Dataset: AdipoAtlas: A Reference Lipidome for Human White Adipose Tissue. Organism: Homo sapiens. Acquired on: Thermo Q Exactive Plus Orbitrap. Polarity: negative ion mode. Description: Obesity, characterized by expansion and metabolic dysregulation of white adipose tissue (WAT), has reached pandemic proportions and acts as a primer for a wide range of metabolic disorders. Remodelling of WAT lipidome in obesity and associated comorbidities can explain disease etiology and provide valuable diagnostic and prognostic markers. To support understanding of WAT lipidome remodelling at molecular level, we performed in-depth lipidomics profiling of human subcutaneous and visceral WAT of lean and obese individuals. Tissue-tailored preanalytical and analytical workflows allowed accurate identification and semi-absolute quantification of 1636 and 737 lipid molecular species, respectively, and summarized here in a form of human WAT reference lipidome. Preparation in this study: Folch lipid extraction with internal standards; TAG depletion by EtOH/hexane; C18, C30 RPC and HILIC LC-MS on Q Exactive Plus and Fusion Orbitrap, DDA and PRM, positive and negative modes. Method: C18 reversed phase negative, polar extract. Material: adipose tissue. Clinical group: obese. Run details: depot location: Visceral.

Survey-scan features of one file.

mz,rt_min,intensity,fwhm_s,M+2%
132.868,7.94,1.8e6,5,-
212.075,7.99,1.5e6,5,-
112.985,8.00,2.6e6,2,-
132.868,8.00,1.9e6,3,-
158.975,8.01,1.9e6,2,-
115.921,8.02,1.4e6,8,-
174.956,8.03,3.4e6,29,-
132.868,8.03,1.9e6,3,-
112.985,8.04,2.8e6,4,-
132.868,8.05,1.9e6,2,-
253.217,8.07,1.4e6,13,-
568.362,8.08,1.4e6,14,5
212.075,8.11,1.5e6,5,-
212.075,8.19,1.5e6,3,-
132.868,8.23,1.9e6,3,-
212.075,8.26,1.4e6,5,-
303.233,8.26,1.5e7,9,2
112.985,8.31,2.4e6,3,-
132.868,8.34,1.8e6,3,-
212.075,8.35,1.5e6,5,-
212.075,8.38,1.4e6,2,-
112.985,8.39,2.5e6,6,-
132.868,8.39,2.0e6,4,-
132.868,8.41,1.8e6,2,-
419.257,8.45,1.4e6,12,2
112.985,8.45,2.4e6,5,-
212.075,8.48,1.5e6,6,-
132.868,8.51,1.8e6,4,-
279.233,8.54,2.9e6,4,-
568.362,8.57,7.9e6,12,5
115.921,8.57,1.3e6,7,-
212.075,8.58,1.5e6,4,-
132.868,8.59,2.3e6,6,-
158.975,8.59,2.0e6,5,-
279.233,8.64,5.1e6,8,-
212.075,8.64,1.5e6,6,-
480.309,8.66,4.8e6,11,-
132.868,8.71,2.0e6,3,-
112.986,8.80,2.5e6,2,-
132.868,8.80,2.3e6,6,-
212.075,8.82,1.5e6,7,-
112.985,8.83,2.7e6,3,-
174.956,8.85,3.3e6,32,-
112.985,8.86,2.8e6,3,-
112.986,8.88,2.7e6,3,-
212.075,8.90,1.5e6,6,-
132.868,8.96,2.1e6,9,-
212.075,8.97,1.4e6,7,-
132.868,9.03,1.9e6,3,-
112.985,9.05,2.7e6,10,-
212.075,9.12,1.4e6,4,-
441.203,9.25,3.1e6,9,4
132.868,9.26,2.0e6,3,-
112.985,9.32,2.9e6,5,-
426.359,9.33,6.4e6,10,3
132.868,9.33,2.2e6,2,-
416.330,9.35,2.1e6,9,32
212.075,9.37,1.4e6,5,-
112.986,9.44,2.5e6,3,-
212.075,9.45,1.4e6,5,-
132.868,9.46,2.0e6,2,-
112.985,9.47,2.6e6,4,-
212.075,9.52,1.4e6,6,-
464.314,9.54,3.5e6,12,-
132.868,9.55,2.1e6,11,-
112.985,9.58,2.7e6,2,-
132.868,9.60,2.1e6,2,-
112.985,9.61,2.8e6,4,-
212.075,9.66,1.5e6,6,-
112.985,9.70,2.8e6,4,-
212.075,9.91,1.4e6,18,-
112.986,9.92,2.6e6,4,-
158.975,9.94,1.7e6,10,-
174.956,9.96,3.5e6,52,-
115.921,9.97,1.2e6,8,-
132.868,9.98,2.4e6,5,-
112.985,9.99,3.7e6,3,-
134.865,10.00,1.5e6,9,-
255.233,10.05,1.6e6,12,-
132.868,10.09,2.3e6,13,-
158.975,10.09,2.0e6,14,-
281.248,10.11,4.5e6,3,-
505.385,10.11,2.0e6,11,4
478.366,10.12,9.4e6,11,31
134.865,10.13,1.3e6,9,-
488.395,10.14,5.9e7,9,5
174.956,10.14,4.8e6,31,1
112.985,10.14,4.4e6,10,-
442.390,10.14,3.9e6,9,-
281.248,10.16,1.3e7,4,-
212.075,10.16,1.6e6,21,-
158.977,10.18,1.8e6,2,-
281.248,10.21,1.4e7,7,2
132.868,10.28,2.2e6,3,-
115.921,10.29,1.2e6,44,-
132.868,10.30,2.1e6,3,-
132.868,10.34,2.3e6,4,-
212.075,10.37,1.5e6,4,-
112.985,10.39,2.9e6,3,-
112.985,10.43,3.0e6,3,-
132.868,10.44,2.2e6,9,-
134.865,10.47,1.3e6,36,-
112.985,10.48,3.1e6,4,-
242.943,10.53,1.3e6,20,-
112.986,10.58,3.0e6,4,-
212.075,10.61,1.5e6,11,-
112.985,10.68,3.1e6,6,-
212.075,10.72,1.4e6,8,-
112.986,10.75,3.1e6,2,-
132.868,10.75,2.5e6,2,-
242.943,10.75,1.3e6,15,-
112.985,10.77,3.0e6,2,-
132.868,10.77,2.2e6,3,-
112.986,10.79,3.1e6,3,-
212.075,10.83,1.5e6,3,-
112.986,10.87,3.1e6,2,-
132.868,10.87,2.2e6,2,-
212.075,10.88,1.5e6,8,-
248.960,10.88,1.3e6,36,-
132.868,10.94,2.3e6,8,-
242.943,11.03,1.4e6,31,-
112.985,11.06,3.2e6,12,-
112.985,11.07,3.1e6,2,-
112.985,11.10,3.2e6,4,-
112.985,11.16,3.1e6,6,-
132.868,11.21,2.3e6,7,-
112.986,11.30,3.2e6,2,-
112.985,11.33,3.3e6,4,-
212.075,11.39,1.4e6,6,-
112.985,11.43,3.1e6,3,-
112.986,11.45,3.1e6,4,-
242.943,11.48,1.3e6,6,-
242.943,11.52,1.3e6,4,-
248.960,11.54,1.5e6,50,-
132.868,11.61,2.1e6,4,-
134.865,11.64,1.2e6,5,-
212.075,11.66,1.5e6,19,-
112.985,11.67,3.2e6,3,-
316.948,11.67,1.2e6,49,-
242.943,11.74,1.4e6,34,-
132.868,11.76,2.4e6,3,-
134.865,11.77,1.2e6,4,-
212.075,11.80,1.5e6,4,-
112.985,11.82,3.2e6,3,-
132.868,11.85,2.4e6,7,-
472.400,11.86,1.8e7,9,5
462.372,11.86,3.7e6,10,33
112.985,11.86,3.4e6,8,-
174.956,11.86,3.3e6,60,-
134.865,11.87,1.4e6,10,-
174.956,11.90,3.3e6,8,-
132.868,11.90,2.4e6,3,-
212.075,11.91,1.5e6,7,-
112.986,11.95,3.3e6,3,-
132.868,12.03,2.4e6,2,-
212.075,12.03,1.5e6,5,-
112.986,12.09,3.2e6,3,-
112.985,12.10,3.2e6,16,-
212.075,12.11,1.5e6,4,-
132.868,12.12,2.5e6,8,-
158.975,12.19,1.3e6,9,-
134.865,12.24,2.5e6,21,-
132.868,12.25,2.9e6,6,-
158.975,12.25,1.5e6,7,-
132.868,12.29,2.6e6,4,-
132.868,12.30,2.6e6,3,-
174.956,12.33,3.4e6,30,-
132.868,12.33,2.7e6,4,-
132.868,12.36,2.5e6,3,-
212.075,12.36,1.5e6,15,-
212.075,12.39,1.5e6,8,-
112.986,12.50,3.4e6,3,-
112.985,12.53,3.5e6,4,-
212.075,12.57,1.4e6,5,-
134.865,12.58,1.2e6,15,-
248.960,12.61,1.7e6,40,-
242.943,12.62,1.4e6,66,-
132.868,12.63,2.2e6,3,-
112.985,12.64,3.5e6,9,-
212.075,12.67,1.3e6,3,-
132.868,12.69,2.5e6,7,-
134.865,12.71,1.2e6,11,-
112.986,12.73,3.3e6,3,-
112.986,12.76,3.2e6,2,-
212.075,12.88,1.5e6,19,-
850.553,12.91,3.1e6,8,14
691.503,12.91,2.2e6,13,9
132.868,13.00,2.4e6,5,-
134.865,13.03,1.3e6,25,-
132.868,13.07,2.5e6,5,-
112.986,13.10,3.2e6,3,-
132.868,13.15,2.6e6,6,-
316.948,13.16,1.3e6,48,-
132.868,13.20,2.5e6,4,-
112.985,13.21,3.4e6,3,-
112.985,13.27,3.0e6,2,-
132.868,13.27,2.7e6,4,-
134.865,13.29,1.2e6,3,-
212.075,13.31,1.5e6,21,-
688.500,13.32,6.4e6,10,9
678.471,13.32,1.2e6,12,28
756.487,13.32,1.2e6,11,11
134.865,13.33,1.2e6,4,-
132.868,13.34,2.6e6,4,-
134.865,13.37,1.2e6,16,-
132.868,13.41,2.6e6,6,-
112.985,13.49,3.7e6,17,-
212.075,13.51,1.4e6,4,-
316.948,13.52,1.3e6,7,-
316.948,13.67,1.4e6,15,-
132.868,13.68,2.5e6,11,-
212.075,13.69,1.5e6,3,-
112.985,13.70,3.7e6,16,-
212.075,13.75,1.5e6,5,-
134.865,13.82,1.2e6,10,-
248.960,13.84,1.8e6,187,-
132.868,13.88,2.5e6,10,-
242.943,13.94,1.4e6,159,-
112.985,13.96,3.7e6,10,-
316.948,13.96,1.4e6,14,-
212.075,13.98,1.5e6,17,-
132.868,14.04,2.6e6,5,-
134.865,14.04,1.4e6,10,-
112.985,14.11,3.7e6,8,-
316.948,14.11,1.5e6,6,-
132.868,14.12,2.6e6,4,-
134.865,14.12,1.3e6,13,-
132.868,14.16,2.6e6,7,-
212.075,14.20,1.4e6,12,-
112.985,14.33,3.7e6,24,-
212.075,14.35,1.6e6,18,-
526.447,14.39,1.2e7,11,6
516.418,14.39,2.8e6,11,5
134.865,14.41,1.3e6,9,-
134.865,14.48,1.3e6,6,-
112.985,14.55,3.4e6,3,-
132.868,14.58,2.6e6,17,-
719.534,14.63,1.6e6,16,10
134.865,14.70,1.4e6,18,-
112.985,14.72,3.3e6,10,-
745.550,14.85,1.7e6,15,-
112.985,14.87,3.3e6,4,-
112.985,14.97,3.3e6,5,-
134.865,14.97,1.3e6,9,-
212.075,14.99,1.6e6,33,-
528.463,15.03,1.7e7,12,6
518.434,15.03,3.0e6,13,-
112.985,15.09,3.2e6,2,-
112.985,15.15,3.4e6,9,-
132.868,15.15,2.7e6,4,-
132.868,15.16,2.9e6,5,-
112.985,15.25,3.5e6,7,-
132.868,15.26,2.8e6,6,-
212.075,15.27,1.6e6,34,-
112.985,15.29,3.5e6,4,-
132.868,15.29,2.8e6,4,-
316.948,15.29,1.2e6,41,-
132.868,15.41,2.2e6,8,-
112.985,15.55,3.2e6,6,-
132.868,15.59,2.3e6,7,-
112.985,15.64,3.2e6,5,-
112.985,15.68,3.2e6,3,-
132.868,15.73,2.1e6,3,-
132.868,15.78,2.6e6,7,-
112.985,15.85,3.5e6,3,-
132.868,15.86,2.7e6,4,-
112.985,15.88,3.7e6,5,-
134.865,15.88,1.9e6,51,-
132.868,15.89,2.9e6,4,-
134.865,15.99,1.4e6,25,-
132.868,16.01,2.6e6,17,-
112.985,16.04,4.8e6,8,-
554.478,16.05,3.4e6,9,7
248.960,16.05,1.6e6,19,-
158.978,16.05,1.2e6,6,-
212.075,16.07,1.7e6,20,-
112.985,16.09,5.2e6,6,2
174.956,16.09,3.8e6,216,-
158.978,16.09,1.5e6,4,15
740.546,16.10,4.0e6,13,10
212.075,16.12,1.7e6,3,-
580.494,16.17,1.1e7,10,7
773.533,16.17,3.2e6,10,13
906.615,16.17,2.3e6,10,16
112.985,16.18,3.2e6,3,-
747.565,16.24,1.3e7,15,11
212.075,16.24,1.5e6,7,-
132.868,16.27,1.7e6,5,-
815.553,16.31,1.4e6,17,11
132.868,16.31,2.0e6,15,-
212.075,16.34,1.7e6,13,-
112.985,16.40,1.7e6,4,-
750.528,16.40,1.3e6,11,11
782.637,16.40,1.2e6,13,11
112.985,16.43,1.5e6,4,-
112.985,16.49,1.3e6,4,-
776.544,16.50,6.3e6,14,11
212.075,16.54,1.5e6,5,-
826.560,16.58,6.5e6,11,-
885.549,16.58,2.2e6,9,15
852.575,16.58,1.6e6,11,15
174.956,16.58,1.3e6,6,-
112.985,16.62,1.3e6,13,-
212.075,16.68,1.7e6,4,-
802.560,16.72,1.6e7,16,-
600.520,16.72,1.0e7,10,8
212.075,16.74,1.8e6,6,-
804.566,16.75,2.2e6,16,-
828.575,16.81,2.9e6,36,-
212.075,16.82,1.6e6,4,-
174.956,16.85,1.3e6,4,-
829.579,16.86,1.5e6,17,-
112.985,16.86,1.2e6,2,-
112.985,16.96,1.6e6,5,-
174.956,16.98,1.5e6,12,-
112.985,17.00,1.6e6,3,-
132.868,17.01,1.3e6,8,-
112.985,17.02,1.6e6,2,-
112.985,17.04,1.5e6,3,-
174.956,17.08,1.4e6,2,-
797.604,17.10,6.0e6,13,12
212.075,17.14,1.7e6,12,-
112.985,17.14,1.4e6,3,-
132.868,17.17,1.2e6,5,-
810.565,17.20,1.7e6,15,13
112.985,17.20,1.7e6,5,-
132.868,17.20,1.2e6,4,-
112.985,17.25,1.8e6,10,-
174.956,17.26,1.6e6,12,-
212.075,17.33,1.6e6,11,-
132.868,17.35,1.8e6,8,-
722.512,17.41,9.2e6,11,11
748.528,17.41,4.1e6,12,13
132.868,17.44,1.5e6,6,-
174.956,17.47,1.5e6,11,-
582.510,17.50,1.2e7,10,8
786.565,17.50,3.4e6,15,12
812.580,17.50,1.2e6,14,12
112.985,17.58,1.7e6,5,-
112.985,17.59,1.7e6,3,-
174.956,17.60,1.7e6,11,-
212.075,17.64,1.7e6,8,-
132.868,17.65,1.5e6,12,-
602.492,17.65,1.2e6,7,32
612.520,17.66,1.1e7,10,8
698.512,17.66,4.6e6,10,10
724.528,17.66,1.4e6,10,12
566.514,17.66,1.3e6,10,7
212.075,17.71,1.6e6,4,-
775.596,17.74,1.9e6,13,-
212.075,17.76,1.7e6,5,-
778.560,17.82,5.0e6,16,13
804.575,17.83,1.6e7,16,13
174.956,17.83,1.2e6,3,-
212.075,17.85,1.7e6,7,-
174.956,17.91,1.2e6,4,-
112.985,17.98,1.2e6,4,-
854.591,18.00,2.3e6,15,13
112.985,18.00,1.2e6,4,-
716.523,18.03,1.5e6,11,10
174.956,18.04,1.4e6,8,-
212.075,18.05,1.6e6,10,-
112.985,18.08,1.5e6,2,-
174.956,18.09,1.5e6,3,-
766.539,18.13,2.4e6,10,12
174.956,18.18,1.6e6,6,-
830.591,18.20,7.2e6,16,14
212.075,18.25,1.7e6,13,-
132.868,18.29,1.7e6,5,-
174.956,18.30,1.8e6,7,-
112.985,18.34,2.3e6,3,-
742.539,18.35,1.5e6,11,10
134.865,18.38,1.4e6,6,-
132.868,18.39,2.3e6,8,-
134.865,18.48,1.3e6,10,-
112.985,18.49,3.1e6,5,-
112.985,18.53,2.8e6,4,-
788.581,18.59,1.4e6,12,-
132.868,18.61,2.1e6,10,-
112.985,18.61,2.3e6,5,-
700.528,18.66,3.1e6,12,10
750.544,18.72,5.7e6,11,12
132.868,18.73,2.1e6,6,-
212.075,18.73,1.7e6,47,-
132.868,18.84,2.0e6,6,-
112.985,18.89,2.8e6,3,-
610.541,18.89,1.4e6,11,8
726.544,18.95,3.0e6,11,11
112.985,18.96,2.7e6,2,-
112.985,19.00,2.8e6,6,-
174.956,19.03,2.5e6,54,-
112.985,19.06,2.8e6,3,-
132.868,19.06,1.7e6,13,-
855.659,19.09,1.4e6,15,15
112.985,19.18,2.4e6,4,-
803.628,19.19,2.2e6,14,13
832.607,19.22,3.7e6,17,14
744.554,19.30,1.8e6,12,11
112.985,19.38,3.1e6,7,-
132.868,19.45,1.9e6,3,-
